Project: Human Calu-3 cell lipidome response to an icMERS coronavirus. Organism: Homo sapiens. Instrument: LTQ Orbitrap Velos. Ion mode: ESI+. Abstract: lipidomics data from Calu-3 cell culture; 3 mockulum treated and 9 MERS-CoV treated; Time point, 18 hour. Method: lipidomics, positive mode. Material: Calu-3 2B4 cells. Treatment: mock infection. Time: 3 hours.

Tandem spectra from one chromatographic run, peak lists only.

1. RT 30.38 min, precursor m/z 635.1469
329.229 999
617.515 56

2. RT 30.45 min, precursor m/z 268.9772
163.106 59
233.196 575
234.202 150
251.216 999
252.212 276

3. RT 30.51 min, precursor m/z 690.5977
184.118 184
265.274 114
284.234 82
291.118 80
329.371 150
331.277 179
332.308 211
361.293 75
381.291 385
385.260 110
405.323 130
427.273 93
496.380 101
529.512 86
535.449 133
549.554 138
550.453 74
558.619 174
578.408 152
592.613 81
603.483 171
605.151 135
606.208 93
614.724 100
629.732 271
630.651 776
631.615 394
632.546 183
634.611 201
635.498 133
647.560 93
648.654 135
654.345 137
655.599 136
672.512 999
673.583 398

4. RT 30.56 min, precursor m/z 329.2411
122.928 43
136.976 119
139.153 49
151.008 42
175.008 139
177.104 104
181.098 168
183.036 61
195.075 98
197.077 177
209.121 172
217.080 52
245.175 42
251.032 493
253.038 921
255.173 402
258.856 47
267.231 107
268.220 59
269.194 183
271.206 118
283.178 92
285.243 49
287.152 111
293.287 127
295.199 48
298.313 352
299.289 60
311.366 999
312.296 136

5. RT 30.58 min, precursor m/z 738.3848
329.246 73
548.249 703
694.473 88
695.386 999
720.629 91
721.498 45

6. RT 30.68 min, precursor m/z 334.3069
109.142 52
140.048 42
151.129 68
165.040 47
172.098 58
176.132 43
181.103 49
187.201 49
189.144 56
207.081 76
212.157 58
224.162 62
236.169 85
272.183 44
275.194 46
289.182 41
292.182 46
299.325 212
316.173 461
317.284 999

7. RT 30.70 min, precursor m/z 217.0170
128.982 45
133.082 89
147.095 42
155.073 333
157.015 999
158.004 48
173.094 466
176.145 52
189.145 74
199.111 554

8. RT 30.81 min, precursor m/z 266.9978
80.968 71
83.077 82
95.110 86
97.056 190
99.097 54
109.093 67
111.028 122
121.031 43
123.100 138
125.047 62
136.117 44
137.060 118
149.067 56
150.167 53
151.044 128
164.082 51
165.098 42
169.035 95
178.194 51
179.151 67
181.026 40
190.991 49
192.186 54
203.180 55
206.137 59
207.148 125
211.129 72
221.259 51
223.067 42
225.115 88
231.206 146
239.147 48
248.196 999
249.160 799
250.274 43

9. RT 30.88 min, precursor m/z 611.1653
253.156 63
281.206 75
282.157 96
283.294 410
297.333 66
305.373 107
323.302 62
327.184 199
329.365 171
330.292 117
355.184 647
356.146 892
371.169 75
372.215 77
405.751 64
429.326 104
475.473 104
497.407 153
522.564 73
525.507 63
526.281 71
538.860 80
539.604 98
547.508 72
550.529 109
551.425 252
552.869 122
553.555 211
564.644 65
565.631 63
575.620 237
576.526 113
584.897 72
592.695 302
593.556 999
594.539 346

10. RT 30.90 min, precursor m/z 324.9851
125.060 42
171.002 51
193.158 53
209.230 48
240.280 41
241.255 43
251.263 45
265.175 125
269.264 68
282.285 47
289.350 236
306.275 186
307.293 999
308.378 95

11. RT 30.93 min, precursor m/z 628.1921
206.974 59
222.990 313
355.014 306
371.083 999
389.140 48
445.121 360
593.088 358
611.251 50

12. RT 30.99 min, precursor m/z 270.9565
83.081 70
88.115 96
95.058 57
107.120 53
115.100 40
123.046 58
130.037 42
137.094 93
138.001 42
163.836 43
171.056 103
187.128 54
193.103 90
195.116 114
197.005 173
199.043 42
211.078 238
213.225 41
215.188 109
225.178 64
228.125 55
229.211 42
234.161 155
239.167 56
243.227 98
252.218 255
253.143 999
254.109 255

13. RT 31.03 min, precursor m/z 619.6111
310.321 999
557.438 50
559.516 122
561.462 52
601.579 186
602.631 77

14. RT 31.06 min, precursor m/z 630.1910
207.079 85
222.952 315
224.082 204
225.082 265
297.137 74
345.405 98
346.212 110
355.140 196
356.171 106
357.130 297
371.143 357
372.096 369
373.094 999
388.976 75
420.418 111
431.304 87
445.221 89
446.230 165
447.194 512
517.570 75
525.371 76
543.523 216
545.136 137
567.593 57
569.514 57
570.586 73
572.507 166
574.340 65
579.160 57
585.556 59
594.285 125
595.293 791
611.792 300
612.673 602
613.587 225
621.151 97

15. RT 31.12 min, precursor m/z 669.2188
181.087 85
184.966 84
277.295 159
280.292 128
283.254 89
311.231 176
329.211 177
382.330 89
385.190 143
396.299 91
401.105 87
411.275 101
441.262 100
450.320 97
463.343 129
511.366 95
526.832 105
549.396 286
551.395 85
557.298 141
570.305 114
571.628 250
581.591 308
591.290 157
595.535 185
597.516 276
609.376 641
610.499 374
611.595 383
632.620 95
633.544 113
641.610 97
647.903 89
650.629 227
651.511 804
652.466 999

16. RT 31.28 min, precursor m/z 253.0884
59.012 332
95.124 44
97.072 60
125.110 45
138.121 60
151.068 62
153.180 44
165.131 45
169.017 75
178.172 63
193.023 428
194.963 848
196.192 249
197.104 60
207.244 67
211.010 434
217.108 204
225.201 48
234.265 47
235.140 999
236.231 214

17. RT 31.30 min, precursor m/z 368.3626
297.262 188
307.376 47
308.198 65
309.216 60
310.165 62
315.240 63
332.250 45
340.423 249
350.342 999
351.284 271

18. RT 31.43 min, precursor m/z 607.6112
298.272 490
310.270 999
323.189 918
341.135 72
413.347 103
547.475 46
549.505 105
551.415 61
589.518 120
590.500 63

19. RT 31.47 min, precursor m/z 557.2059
183.168 137
340.092 149
357.424 185
472.325 83
497.542 50
499.425 61
538.726 108
540.034 999
540.749 64

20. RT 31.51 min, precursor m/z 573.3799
267.061 110
279.260 47
289.035 103
293.267 70
319.242 58
326.394 50
379.388 202
417.735 96
425.441 55
427.448 80
441.367 55
443.485 79
452.325 84
457.526 101
461.225 68
474.384 49
477.394 74
479.470 97
485.487 53
487.032 64
488.264 115
497.358 128
499.402 106
513.320 229
515.393 447
528.684 86
530.413 132
531.373 112
537.137 129
538.419 48
541.490 53
554.587 310
555.501 999
556.509 650
558.165 62
565.262 88

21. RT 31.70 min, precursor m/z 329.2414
98.984 205
116.969 17
128.954 29
153.824 11
174.992 38
176.989 17
183.063 20
195.036 92
197.079 25
209.096 33
223.969 9
226.888 14
255.121 43
256.007 8
271.219 9
280.300 13
298.310 176
299.314 71
329.243 999

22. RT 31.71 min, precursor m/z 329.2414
99.023 60
137.169 87
153.083 69
175.091 177
177.059 94
183.032 42
185.130 47
187.165 47
189.245 44
195.132 70
197.146 85
209.144 146
213.163 42
217.188 45
219.087 47
229.195 46
231.179 43
247.141 97
251.002 522
252.154 72
252.984 848
255.144 214
257.260 203
269.284 84
273.288 54
283.131 45
285.252 50
287.165 57
301.315 79
311.213 999
312.225 166

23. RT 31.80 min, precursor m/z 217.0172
111.033 101
147.138 68
154.998 546
157.026 999
158.063 84
160.890 55
173.065 537
174.991 93
175.997 229
198.176 51
199.100 701
200.128 61

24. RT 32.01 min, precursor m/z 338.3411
81.114 136
95.119 108
109.016 135
125.169 113
135.138 82
137.157 86
139.155 115
142.151 223
149.034 90
151.170 110
153.119 73
156.043 346
163.167 112
165.089 149
170.076 698
177.189 136
184.145 704
191.165 168
198.189 555
205.226 77
212.180 625
225.206 88
226.152 424
227.274 81
228.235 106
240.209 484
247.177 999
265.225 464
268.316 533
278.256 155
281.225 86
282.294 588
296.310 243
302.353 402
303.365 676
320.393 763

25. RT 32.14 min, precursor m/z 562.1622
104.107 712
128.953 113
181.026 135
185.115 62
240.099 135
278.141 65
361.287 115
391.363 60
493.344 83
501.329 152
502.335 999
503.335 241
505.214 100

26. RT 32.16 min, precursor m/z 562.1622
240.133 148
262.289 56
334.291 118
347.250 62
361.382 229
362.384 55
393.428 81
421.370 59
425.320 70
433.279 50
451.112 50
455.463 51
461.420 64
473.517 53
477.096 214
489.375 108
490.527 110
500.565 64
501.692 354
502.501 794
503.487 277
504.434 219
505.459 138
506.393 90
509.760 52
515.548 53
518.340 61
519.298 81
520.757 50
526.745 76
527.491 104
531.801 95
540.211 61
543.513 562
544.518 999
545.439 136

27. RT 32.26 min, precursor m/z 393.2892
71.037 210
72.085 71
113.050 316
114.051 187
148.959 936
149.957 988
150.987 530
166.959 194
168.005 223
169.048 152
261.271 76
262.173 88
263.135 114
279.176 182
280.178 799
281.151 999
333.302 41
337.284 42
357.381 49
375.369 342
376.307 80

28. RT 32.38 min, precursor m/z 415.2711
171.005 136
172.008 75
189.016 309
190.019 157
301.141 474
302.144 999
303.147 112
415.272 358

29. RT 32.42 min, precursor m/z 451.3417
154.955 75
321.233 56
339.271 87
367.010 44
377.392 50
391.405 198
392.266 61
405.334 46
409.445 56
415.348 178
423.421 45
433.367 999
434.504 223
435.243 57

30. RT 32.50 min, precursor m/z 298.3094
88.097 86
101.997 97
111.064 66
116.084 64
153.055 44
156.125 42
171.154 42
183.165 40
186.188 41
220.183 72
225.160 47
239.219 41
245.266 152
253.252 90
256.278 115
257.017 79
262.315 95
263.265 414
279.319 56
280.268 928
281.251 999
288.841 44

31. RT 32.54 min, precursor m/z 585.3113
194.090 70
194.922 999
199.107 94
252.233 58
275.237 59
325.206 70
329.267 53
371.224 61
395.344 65
413.234 280
456.264 65
457.214 95
465.439 68
473.383 80
481.458 78
487.363 122
499.974 95
501.068 182
502.592 106
503.294 87
509.797 62
511.381 72
523.006 81
525.341 194
527.240 258
529.429 165
533.604 56
537.351 68
541.209 140
549.711 262
556.822 117
559.303 55
561.378 62
566.606 208
567.481 998
568.424 586

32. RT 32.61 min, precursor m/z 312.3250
83.004 15
95.063 21
111.109 18
121.120 26
125.013 26
137.115 16
149.091 13
171.165 20
176.061 14
181.079 29
198.202 21
199.108 33
212.193 15
216.124 18
227.112 66
228.252 28
238.274 38
240.062 51
241.116 38
242.290 43
251.302 15
252.135 17
253.176 41
254.209 24
255.234 28
257.295 107
267.316 22
270.314 18
271.141 33
275.277 15
276.211 52
277.228 128
294.225 325
295.256 226
312.329 999

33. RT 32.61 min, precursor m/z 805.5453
128.954 41
184.073 302
301.141 99
302.144 93
413.266 636
414.269 999
415.272 587
606.552 286

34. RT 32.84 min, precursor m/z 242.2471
98.100 66
102.108 81
115.968 180
126.095 47
130.111 45
142.104 74
153.085 80
169.121 102
171.058 97
179.203 89
181.018 69
182.052 374
183.014 48
196.083 64
197.113 89
200.117 128
201.205 47
206.135 244
207.178 93
224.127 999
225.169 844

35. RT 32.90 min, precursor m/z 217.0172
111.139 46
115.106 62
122.009 53
129.092 41
133.111 43
154.993 622
157.050 999
157.944 168
159.164 95
161.034 108
173.047 469
175.050 75
175.946 67
180.114 87
199.133 489

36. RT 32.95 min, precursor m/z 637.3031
337.023 60
393.086 152
525.179 380
581.242 999
637.303 122

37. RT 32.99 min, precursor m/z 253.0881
58.976 151
137.122 63
138.131 58
150.926 90
178.202 41
192.981 426
195.037 409
196.112 124
207.164 82
211.106 486
225.187 53
235.155 999
236.204 150

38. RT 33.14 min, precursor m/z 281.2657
137.014 44
142.032 43
149.058 78
156.164 41
163.100 62
165.120 44
177.113 51
198.060 47
212.129 66
245.241 47
247.174 741
263.241 102
264.224 115
265.211 999

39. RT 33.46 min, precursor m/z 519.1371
128.954 112
147.066 102
149.045 282
182.963 68
184.995 92
205.928 64
206.977 65
210.185 999
221.085 87
227.212 309
281.051 525
299.062 370
319.145 86
326.965 88
334.833 60
339.802 67
341.016 64
344.975 167
415.038 179
475.311 244
476.318 178

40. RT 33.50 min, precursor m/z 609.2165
169.151 52
184.110 108
221.080 52
225.035 51
248.292 45
277.108 45
323.361 98
355.230 177
371.116 43
393.372 97
415.287 99
418.300 49
438.521 46
464.256 64
474.256 79
506.473 75
510.421 99
527.242 54
533.275 110
535.470 69
537.535 165
548.455 95
549.338 146
550.622 185
551.511 335
553.349 192
563.712 79
565.668 58
566.287 47
572.970 75
573.691 66
590.661 242
591.508 999
592.419 522
597.762 100
599.996 50
